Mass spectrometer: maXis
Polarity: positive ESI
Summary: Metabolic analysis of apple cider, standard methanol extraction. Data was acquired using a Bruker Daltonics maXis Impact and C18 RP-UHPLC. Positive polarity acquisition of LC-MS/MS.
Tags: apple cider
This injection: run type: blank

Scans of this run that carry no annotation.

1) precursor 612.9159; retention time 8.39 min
m/z 81.031 = 2, 117.092 = 8, 175.132 = 6, 186.123 = 2, 233.174 = 2, 331.209 = 2, 371.237 = 2, 429.275 = 2, 447.288 = 3, 612.917 = 100

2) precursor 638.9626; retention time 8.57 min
m/z 117.090 = 100, 118.093 = 22, 175.132 = 100, 186.127 = 20, 233.176 = 46, 313.201 = 24, 331.211 = 20, 447.292 = 19, 487.318 = 18, 637.385 = 24

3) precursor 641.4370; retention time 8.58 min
m/z 117.090 = 7, 175.132 = 3, 233.174 = 4, 283.261 = 1, 313.197 = 1, 371.237 = 1, 641.437 = 100

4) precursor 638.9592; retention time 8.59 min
m/z 117.092 = 74, 175.133 = 100, 233.174 = 37, 255.152 = 20, 291.216 = 13, 371.251 = 12, 429.285 = 20, 637.396 = 22

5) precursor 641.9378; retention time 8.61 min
m/z 117.090 = 8, 157.108 = 2, 175.134 = 4, 233.176 = 4, 283.265 = 2, 313.201 = 2, 505.332 = 3, 641.939 = 100

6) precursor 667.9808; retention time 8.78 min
m/z 117.091 = 100, 175.136 = 47, 233.176 = 38, 313.201 = 22, 622.028 = 42, 623.039 = 15

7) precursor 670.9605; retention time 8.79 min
m/z 117.090 = 8, 175.132 = 4, 186.125 = 5, 255.156 = 2, 313.203 = 3, 371.239 = 3, 389.261 = 3, 670.963 = 100

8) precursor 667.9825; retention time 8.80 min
m/z 117.092 = 99, 118.094 = 20, 175.133 = 66, 186.124 = 21, 203.052 = 28, 233.174 = 76, 291.215 = 24, 389.251 = 22, 622.032 = 100, 665.430 = 18

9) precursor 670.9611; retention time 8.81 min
m/z 117.091 = 7, 175.132 = 4, 186.127 = 4, 233.174 = 4, 255.156 = 2, 389.248 = 2, 447.289 = 2, 670.962 = 100

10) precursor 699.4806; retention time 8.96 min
m/z 117.091 = 6, 135.003 = 4, 175.133 = 6, 233.177 = 5, 311.297 = 3, 699.478 = 100

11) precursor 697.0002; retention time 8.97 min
m/z 117.092 = 53, 175.132 = 100, 233.172 = 61, 291.218 = 31, 311.294 = 25

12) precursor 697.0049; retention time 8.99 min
m/z 99.080 = 16, 117.091 = 100, 175.132 = 75, 186.127 = 14, 203.054 = 23, 233.176 = 50, 313.195 = 18, 389.253 = 17, 621.422 = 16, 679.464 = 21

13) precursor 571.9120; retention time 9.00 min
m/z 157.123 = 100

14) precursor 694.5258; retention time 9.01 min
m/z 115.076 = 14, 117.091 = 100, 175.133 = 68, 233.178 = 45, 291.218 = 32, 309.281 = 13, 311.293 = 17, 389.253 = 14, 487.331 = 14

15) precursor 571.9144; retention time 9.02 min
m/z 99.080 = 26, 157.121 = 100

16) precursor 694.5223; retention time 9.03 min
m/z 117.091 = 100, 157.105 = 21, 175.134 = 77, 233.174 = 44, 291.220 = 19, 389.246 = 19, 429.289 = 17, 691.471 = 24, 692.436 = 17

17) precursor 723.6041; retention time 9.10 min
m/z 723.475 = 2, 723.603 = 100

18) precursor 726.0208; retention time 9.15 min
m/z 117.092 = 21, 175.134 = 14, 233.174 = 11, 723.607 = 100

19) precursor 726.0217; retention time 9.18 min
m/z 117.091 = 83, 157.103 = 18, 175.133 = 100, 186.127 = 32, 215.145 = 21, 233.174 = 28, 313.198 = 18, 389.253 = 21, 722.592 = 80, 723.602 = 72

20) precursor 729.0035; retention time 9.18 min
m/z 117.091 = 9, 175.132 = 6, 186.126 = 5, 233.175 = 5, 291.213 = 4, 313.202 = 2, 389.254 = 4, 447.294 = 3, 725.612 = 2, 729.001 = 100

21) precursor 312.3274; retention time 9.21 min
m/z 135.005 = 5, 312.327 = 100

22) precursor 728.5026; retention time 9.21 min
m/z 81.031 = 2, 117.091 = 8, 118.096 = 2, 175.131 = 7, 186.124 = 3, 233.176 = 6, 313.197 = 2, 371.242 = 3, 389.251 = 2, 728.499 = 100

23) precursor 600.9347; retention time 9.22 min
m/z 99.081 = 46, 157.124 = 100, 184.887 = 25, 203.056 = 35, 371.241 = 24

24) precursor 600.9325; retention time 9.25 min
m/z 157.118 = 100, 395.269 = 72

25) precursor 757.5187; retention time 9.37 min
m/z 117.090 = 10, 175.132 = 9, 186.127 = 2, 203.053 = 2, 233.176 = 4, 757.524 = 100

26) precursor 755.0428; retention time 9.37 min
m/z 117.091 = 100, 175.133 = 56, 233.176 = 51, 291.212 = 17

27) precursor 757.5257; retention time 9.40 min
m/z 117.091 = 9, 157.103 = 2, 175.133 = 8, 186.127 = 5, 215.146 = 2, 233.176 = 4, 244.171 = 2, 291.218 = 3, 313.195 = 2, 757.523 = 100

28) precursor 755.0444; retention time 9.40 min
m/z 99.080 = 23, 117.092 = 100, 157.102 = 17, 175.134 = 58, 186.123 = 21, 233.176 = 35, 244.166 = 14, 291.222 = 16, 313.195 = 15, 389.249 = 14

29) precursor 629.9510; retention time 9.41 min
m/z 99.079 = 35, 157.123 = 100, 177.120 = 31, 575.325 = 35

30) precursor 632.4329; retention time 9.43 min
m/z 135.005 = 3, 184.892 = 3, 284.815 = 4, 371.244 = 5, 575.330 = 3, 632.432 = 100

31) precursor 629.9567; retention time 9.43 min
m/z 99.082 = 67, 135.002 = 64, 157.123 = 100, 177.116 = 55, 203.052 = 72, 284.814 = 61

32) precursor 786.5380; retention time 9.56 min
m/z 117.092 = 18, 175.132 = 6, 186.125 = 4, 215.147 = 5, 233.175 = 5, 786.541 = 100

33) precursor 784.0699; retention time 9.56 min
m/z 117.092 = 100, 118.093 = 29, 175.133 = 93, 186.124 = 86, 233.177 = 71, 284.811 = 27

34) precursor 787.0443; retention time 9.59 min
m/z 117.091 = 10, 175.134 = 11, 186.124 = 6, 203.049 = 2, 215.146 = 3, 233.172 = 5, 273.191 = 2, 313.196 = 3, 785.542 = 2, 787.045 = 100

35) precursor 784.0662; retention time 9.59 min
m/z 117.091 = 100, 175.134 = 70, 176.137 = 13, 186.125 = 37, 215.148 = 11, 233.178 = 52, 284.812 = 14, 291.218 = 17, 313.203 = 15, 331.216 = 12

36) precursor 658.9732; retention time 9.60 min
m/z 99.082 = 55, 115.076 = 54, 132.987 = 75, 135.005 = 62, 157.124 = 100, 203.050 = 68, 215.166 = 60, 284.816 = 59

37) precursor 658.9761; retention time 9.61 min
m/z 80.948 = 22, 99.082 = 27, 157.123 = 100, 203.051 = 29

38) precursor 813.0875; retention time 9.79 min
m/z 117.091 = 100, 118.094 = 15, 157.106 = 18, 175.133 = 75, 186.124 = 30, 215.148 = 17, 233.179 = 35, 244.175 = 15, 284.823 = 19, 389.251 = 18

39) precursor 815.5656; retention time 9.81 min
m/z 117.092 = 11, 157.104 = 3, 175.135 = 9, 186.124 = 4, 215.147 = 3, 233.173 = 5, 291.217 = 3, 313.201 = 2, 795.546 = 2, 815.564 = 100

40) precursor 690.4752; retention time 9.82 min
m/z 157.122 = 8, 190.901 = 4, 203.052 = 7, 690.475 = 100

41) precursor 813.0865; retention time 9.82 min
m/z 117.091 = 91, 135.004 = 15, 157.101 = 13, 175.133 = 100, 186.125 = 52, 215.145 = 14, 233.175 = 55, 234.182 = 12, 291.219 = 24, 429.287 = 12

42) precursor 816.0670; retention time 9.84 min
m/z 117.092 = 9, 175.134 = 10, 186.126 = 5, 233.174 = 4, 313.201 = 3, 331.202 = 2, 371.240 = 2, 389.256 = 4, 814.559 = 7, 816.064 = 100

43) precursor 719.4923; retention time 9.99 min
m/z 99.080 = 4, 157.123 = 11, 203.053 = 7, 284.816 = 5, 719.495 = 100

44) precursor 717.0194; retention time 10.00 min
m/z 157.125 = 100, 177.116 = 21, 215.169 = 28

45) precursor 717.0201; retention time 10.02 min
m/z 132.985 = 48, 157.121 = 66, 177.116 = 45, 203.053 = 100

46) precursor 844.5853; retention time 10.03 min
m/z 117.093 = 15, 118.096 = 4, 157.102 = 3, 175.133 = 13, 186.126 = 7, 215.144 = 3, 233.177 = 4, 255.161 = 3, 844.585 = 100

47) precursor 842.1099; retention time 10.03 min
m/z 115.074 = 20, 117.091 = 74, 157.105 = 22, 175.131 = 100, 186.125 = 38, 215.145 = 17, 233.176 = 57, 291.218 = 21

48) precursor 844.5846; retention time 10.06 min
m/z 117.091 = 12, 175.134 = 11, 186.123 = 4, 255.162 = 3, 332.214 = 3, 429.283 = 3, 844.586 = 100

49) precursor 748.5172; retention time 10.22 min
m/z 157.120 = 7, 429.278 = 5, 748.515 = 100

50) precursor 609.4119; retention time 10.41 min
m/z 203.054 = 15, 205.066 = 5, 609.416 = 100

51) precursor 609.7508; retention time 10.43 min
m/z 117.091 = 7, 132.988 = 7, 175.136 = 6, 203.053 = 7, 607.400 = 6, 609.748 = 100

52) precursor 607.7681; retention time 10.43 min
m/z 117.089 = 100, 132.981 = 76, 135.004 = 81, 203.054 = 99, 313.202 = 89, 605.408 = 93

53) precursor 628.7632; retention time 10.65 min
m/z 117.091 = 12, 129.988 = 4, 132.987 = 9, 135.004 = 4, 175.136 = 4, 184.980 = 3, 302.938 = 3, 408.252 = 3, 628.763 = 100

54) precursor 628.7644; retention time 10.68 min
m/z 117.091 = 4, 132.988 = 4, 135.003 = 3, 175.134 = 6, 179.033 = 3, 233.176 = 4, 291.223 = 2, 371.242 = 3, 429.283 = 2, 628.763 = 100

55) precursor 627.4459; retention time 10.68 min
m/z 117.090 = 40, 175.133 = 39, 186.124 = 17, 215.146 = 19, 233.174 = 19, 291.223 = 17, 313.196 = 22, 542.013 = 21, 624.034 = 100, 625.041 = 25

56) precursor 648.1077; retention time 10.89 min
m/z 115.076 = 3, 117.092 = 4, 129.988 = 3, 132.986 = 5, 135.003 = 9, 175.135 = 3, 179.031 = 3, 255.154 = 3, 313.196 = 3, 648.111 = 100

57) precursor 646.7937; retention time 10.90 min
m/z 117.091 = 69, 129.986 = 34, 132.988 = 100, 135.002 = 60, 175.133 = 28, 186.123 = 33, 270.977 = 21, 313.199 = 22, 487.326 = 23

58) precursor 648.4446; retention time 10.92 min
m/z 117.092 = 7, 132.988 = 7, 135.002 = 4, 157.103 = 2, 175.132 = 5, 186.127 = 4, 215.148 = 3, 233.178 = 3, 313.196 = 3, 648.444 = 100

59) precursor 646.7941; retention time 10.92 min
m/z 117.091 = 100, 132.988 = 59, 135.001 = 58, 175.134 = 66, 186.126 = 31, 429.277 = 24, 438.302 = 28

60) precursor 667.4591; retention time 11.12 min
m/z 117.091 = 11, 132.988 = 19, 135.002 = 12, 158.963 = 11, 324.896 = 6, 667.458 = 100

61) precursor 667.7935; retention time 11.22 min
m/z 132.987 = 6, 135.002 = 4, 157.105 = 3, 175.135 = 7, 186.128 = 2, 226.952 = 3, 233.178 = 4, 313.197 = 3, 389.248 = 3, 667.792 = 100

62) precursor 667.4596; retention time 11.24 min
m/z 117.092 = 9, 132.987 = 11, 135.002 = 8, 175.135 = 7, 184.979 = 3, 233.180 = 4, 256.910 = 5, 313.197 = 3, 447.295 = 4, 667.456 = 100

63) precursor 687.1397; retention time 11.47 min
m/z 117.091 = 7, 132.985 = 7, 135.002 = 6, 175.135 = 3, 226.953 = 3, 389.251 = 4, 621.420 = 3, 685.371 = 3, 685.438 = 18, 687.141 = 100

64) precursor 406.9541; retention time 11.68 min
m/z 132.987 = 44, 134.980 = 5, 135.004 = 100, 184.980 = 14, 203.056 = 5, 237.112 = 5, 270.980 = 5

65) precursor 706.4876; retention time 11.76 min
m/z 129.990 = 6, 132.987 = 20, 135.003 = 15, 158.967 = 16, 175.136 = 7, 184.980 = 6, 226.951 = 9, 296.993 = 8, 324.891 = 6, 706.488 = 100

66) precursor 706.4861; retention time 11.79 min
m/z 132.988 = 12, 135.002 = 6, 158.962 = 7, 175.134 = 4, 226.951 = 10, 233.175 = 6, 268.963 = 7, 296.995 = 5, 368.926 = 7, 706.486 = 100

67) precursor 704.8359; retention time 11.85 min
m/z 117.091 = 53, 129.989 = 35, 132.986 = 53, 158.964 = 23, 175.135 = 56, 226.953 = 100, 252.967 = 50, 409.272 = 27

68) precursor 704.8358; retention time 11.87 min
m/z 90.977 = 21, 117.091 = 29, 132.985 = 31, 158.963 = 20, 175.133 = 35, 184.982 = 24, 226.952 = 100, 268.964 = 23, 324.898 = 22, 447.288 = 18

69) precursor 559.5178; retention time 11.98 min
m/z 90.977 = 2, 132.988 = 6, 135.003 = 16, 179.030 = 1, 184.982 = 2, 216.924 = 3, 226.951 = 2, 247.012 = 2, 252.967 = 2, 559.519 = 100

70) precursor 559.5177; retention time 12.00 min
m/z 90.978 = 2, 132.986 = 5, 135.003 = 18, 158.965 = 7, 184.981 = 3, 216.923 = 3, 226.950 = 3, 270.986 = 2, 315.003 = 2, 559.517 = 100

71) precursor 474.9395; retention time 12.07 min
m/z 90.977 = 12, 132.987 = 22, 135.003 = 100, 158.964 = 12, 184.984 = 5, 226.951 = 14, 268.960 = 5, 270.978 = 12, 365.106 = 5, 473.339 = 8

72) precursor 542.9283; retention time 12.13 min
m/z 90.977 = 7, 132.988 = 13, 135.003 = 100, 158.966 = 7, 184.889 = 7, 200.952 = 23, 202.993 = 5, 226.953 = 10, 270.978 = 21, 365.108 = 5

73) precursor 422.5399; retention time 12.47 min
m/z 98.976 = 14, 116.986 = 11, 131.002 = 100, 149.012 = 68, 167.021 = 43, 217.896 = 14, 252.916 = 11, 266.924 = 10, 289.937 = 12, 393.970 = 19

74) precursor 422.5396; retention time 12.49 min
m/z 98.975 = 17, 112.994 = 20, 131.003 = 78, 149.012 = 100, 164.984 = 11, 167.023 = 50, 215.902 = 19, 246.922 = 11, 287.946 = 15, 331.925 = 11
